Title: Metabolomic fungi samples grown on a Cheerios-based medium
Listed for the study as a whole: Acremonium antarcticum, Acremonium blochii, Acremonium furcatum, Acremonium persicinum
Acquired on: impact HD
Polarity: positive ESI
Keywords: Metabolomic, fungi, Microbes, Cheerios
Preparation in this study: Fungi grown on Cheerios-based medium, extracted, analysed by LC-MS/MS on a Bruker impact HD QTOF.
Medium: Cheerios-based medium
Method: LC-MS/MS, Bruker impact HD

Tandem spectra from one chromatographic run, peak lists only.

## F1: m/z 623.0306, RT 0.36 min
289.941:6 290.933:9 291.940:4 331.957:6 351.962:5 353.951:4 371.971:4 373.968:6 393.970:18 395.964:5 411.978:4 413.973:5 415.967:10 455.987:19 457.975:8 475.988:15 477.988:31 478.992:5 540.006:83 541.010:17 558.016:23 623.033:100

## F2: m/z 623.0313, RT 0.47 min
204.975:5 212.917:4 290.929:4 291.939:7 331.953:10 333.950:5 349.965:5 351.959:7 393.970:19 411.981:5 413.972:9 415.974:7 455.981:11 457.981:5 475.994:16 477.989:33 540.003:88 541.004:12 558.014:32 559.011:7 623.032:100

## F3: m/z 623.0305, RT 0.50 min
269.935:6 289.945:5 329.957:7 331.952:4 351.959:8 353.955:4 373.979:5 393.970:18 413.978:13 415.968:10 455.991:13 457.976:5 475.997:11 476.988:5 477.987:37 478.998:8 540.005:89 541.003:12 558.015:26 623.030:100

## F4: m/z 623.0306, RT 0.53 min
227.992:5 248.971:4 274.934:6 289.945:9 290.936:5 331.951:15 332.935:5 351.960:8 391.977:5 393.966:14 395.971:5 411.979:5 415.970:16 455.986:19 457.979:7 475.991:27 477.989:32 540.004:86 541.011:15 558.016:27 559.022:4 623.031:100

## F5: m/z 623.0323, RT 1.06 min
287.949:3 288.929:5 289.944:5 323.081:6 331.958:6 333.949:7 351.956:6 353.958:4 391.969:4 393.974:13 411.980:4 413.981:9 415.971:11 455.986:19 457.983:7 475.991:10 477.987:30 478.990:4 540.006:78 558.015:26 559.027:4 623.031:100

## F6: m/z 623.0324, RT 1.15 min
125.989:5 245.930:5 267.119:4 269.936:4 285.955:4 290.927:8 351.959:9 353.956:9 373.966:5 393.972:17 413.981:9 415.971:11 455.984:18 457.981:5 475.992:17 477.987:34 478.990:7 540.009:86 541.004:10 558.014:28 559.016:6 623.034:100

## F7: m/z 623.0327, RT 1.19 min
125.994:5 182.968:5 269.945:5 289.942:6 331.954:11 351.965:7 353.955:6 391.978:5 393.972:23 411.978:7 413.985:14 415.972:11 455.989:17 475.990:19 476.994:5 477.986:36 478.990:5 493.991:5 540.007:92 541.013:12 558.015:35 623.030:100

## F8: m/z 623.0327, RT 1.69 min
245.930:6 247.931:8 289.941:6 329.957:5 331.952:7 391.979:4 393.965:23 411.980:5 413.976:17 415.972:15 455.983:19 475.993:14 477.988:34 478.966:6 540.007:98 541.014:8 558.019:22 623.032:100

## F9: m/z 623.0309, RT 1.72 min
125.992:6 247.929:6 267.941:4 269.928:6 287.945:8 289.940:5 290.927:6 303.912:5 331.949:8 351.963:12 393.970:20 395.964:7 413.977:10 415.970:17 455.994:9 475.995:11 477.988:36 494.013:5 540.005:78 541.004:13 558.014:22 623.032:100

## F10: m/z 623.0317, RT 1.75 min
204.969:3 274.930:4 289.941:5 290.926:8 291.939:4 331.953:11 337.106:6 351.954:9 353.957:5 393.965:14 411.975:4 413.976:9 414.955:4 415.969:6 455.986:16 457.986:7 475.994:26 477.990:36 540.006:78 541.007:8 558.019:30 623.034:100

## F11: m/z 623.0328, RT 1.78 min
125.993:5 247.938:4 269.933:7 289.945:5 331.958:6 351.961:5 391.972:5 393.969:22 395.964:7 413.977:10 415.975:7 455.989:18 457.980:6 475.995:19 477.988:39 478.988:7 494.001:5 540.007:100 541.008:16 558.016:22 559.015:4 623.031:96

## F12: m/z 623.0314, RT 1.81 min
204.972:6 287.944:5 290.926:5 331.955:8 333.947:6 351.960:6 352.949:5 353.956:5 373.967:5 393.973:16 395.966:5 413.968:7 415.975:9 455.987:18 457.978:5 475.993:20 477.990:27 478.994:5 540.005:100 541.006:10 558.016:37 623.028:78

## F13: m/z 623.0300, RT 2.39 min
125.991:5 245.938:4 287.952:5 289.939:6 290.930:7 311.949:4 331.951:7 352.938:5 371.969:4 373.959:4 393.971:12 411.977:5 413.977:13 415.977:13 455.993:10 457.982:7 475.991:15 477.988:26 540.005:64 541.007:11 558.016:27 623.032:100

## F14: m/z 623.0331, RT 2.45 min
267.942:5 289.945:6 292.919:4 311.947:8 323.148:5 331.954:10 351.959:4 373.958:4 393.970:18 395.966:4 413.977:12 415.972:7 433.984:4 455.985:10 457.970:5 475.992:15 477.987:28 540.005:79 541.010:8 558.022:30 559.014:5 623.034:100

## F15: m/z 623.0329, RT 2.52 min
269.938:5 289.940:7 311.090:6 313.074:7 331.953:12 332.934:4 351.958:10 353.962:5 364.058:5 373.092:10 393.968:19 413.973:17 415.974:18 455.987:17 457.977:5 475.997:18 477.988:42 540.006:93 541.008:15 558.012:35 559.017:10 623.032:100

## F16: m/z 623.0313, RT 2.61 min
248.919:4 289.935:4 290.930:6 295.154:4 309.129:4 331.955:13 333.949:5 351.960:7 381.152:4 391.976:5 393.973:12 413.976:11 415.974:8 455.988:16 457.983:7 475.995:29 477.986:21 540.005:82 541.005:8 558.013:22 559.018:6 623.034:100

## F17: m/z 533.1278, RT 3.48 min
111.081:5 123.042:5 173.021:10 181.085:4 189.013:23 195.100:4 251.127:4 265.146:5 291.121:6 351.069:30 383.095:100 384.100:13 385.098:7

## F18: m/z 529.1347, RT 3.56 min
123.041:8 123.078:7 137.058:9 151.038:38 153.054:26 154.061:10 165.054:10 166.027:7 167.033:12 181.049:100 182.054:9 183.059:7 237.110:6 255.064:13 257.045:8 267.124:7 287.091:10 299.053:16 317.065:16 325.163:6 331.080:8 341.160:6

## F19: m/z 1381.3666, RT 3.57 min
151.039:15 153.057:4 167.035:11 181.049:100 182.052:12 255.066:7 287.089:5 299.058:14 300.058:4 331.081:38 332.088:6 529.137:14

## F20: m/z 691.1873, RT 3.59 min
137.058:4 151.038:45 153.053:12 165.055:8 167.033:14 181.049:100 182.054:15 199.060:6 255.063:10 287.091:14 299.056:18 331.079:26 332.084:8

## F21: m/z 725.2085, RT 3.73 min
153.054:10 154.061:5 165.054:9 181.049:100 182.052:10 255.065:16 287.091:4 299.055:8 331.081:6

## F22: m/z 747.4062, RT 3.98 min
123.040:9 124.048:4 137.057:9 151.039:11 181.050:18 195.100:4 197.076:8 209.079:7 223.093:5 237.107:6 255.121:11 269.138:5 271.118:5 325.068:6 353.063:4 385.088:100 385.185:6 386.093:15 386.190:6 387.100:5

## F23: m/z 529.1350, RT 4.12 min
151.038:29 153.054:17 154.061:9 165.054:9 166.025:5 167.033:7 181.049:100 182.053:10 255.066:14 256.070:5 287.092:9 299.055:16 331.082:8

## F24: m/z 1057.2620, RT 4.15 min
151.038:10 153.054:4 181.049:100 182.052:10 255.065:6 287.091:6 299.055:12 331.082:28 332.085:6

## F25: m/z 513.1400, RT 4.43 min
109.065:4 123.041:12 137.058:6 151.038:37 152.043:6 153.055:22 154.060:15 165.053:7 166.025:6 179.067:4 181.049:100 182.052:6 195.099:7 209.077:11 227.069:9 237.110:4 255.067:27 256.070:5 287.092:7 299.057:13

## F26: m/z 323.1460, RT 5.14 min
123.044:4 148.076:5 176.107:31 252.120:4 253.136:4 281.165:100 282.163:9 296.188:10 297.193:4 323.144:7

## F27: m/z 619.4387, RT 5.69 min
123.079:2 137.057:1 177.091:1 179.070:1 181.081:1 193.084:1 195.102:1 197.075:1 209.078:2 237.113:1 283.117:1 295.147:1 307.151:1 313.164:1 329.155:2 337.156:1 393.961:1 475.991:2 477.991:2 540.005:5 558.020:2 619.438:100

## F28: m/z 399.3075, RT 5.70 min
97.064:9 99.044:7 109.064:8 109.099:6 111.084:6 123.041:10 123.116:9 135.077:5 137.055:5 141.051:5 151.075:6 161.096:5 181.081:7 195.097:6 197.078:8 207.098:7 209.076:17 211.093:8 237.109:6 267.122:7 397.184:8 399.309:100

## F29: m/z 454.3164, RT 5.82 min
107.050:5 136.075:22 148.112:5 149.096:44 150.099:5 151.111:14 167.107:6 176.106:36 177.088:5 177.108:4 178.122:38 179.128:6 194.117:7 204.101:28 205.106:4 206.081:10 222.111:29 223.115:5 240.122:5 248.092:7 250.107:100 251.110:13

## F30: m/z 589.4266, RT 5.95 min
99.044:3 123.041:14 123.081:4 137.058:3 179.067:2 183.061:4 195.095:4 197.079:5 209.079:6 221.109:3 223.094:4 237.108:6 255.123:3 267.126:4 269.136:3 271.109:3 295.148:4 329.161:5 343.167:3 587.303:2 587.428:4 589.429:100
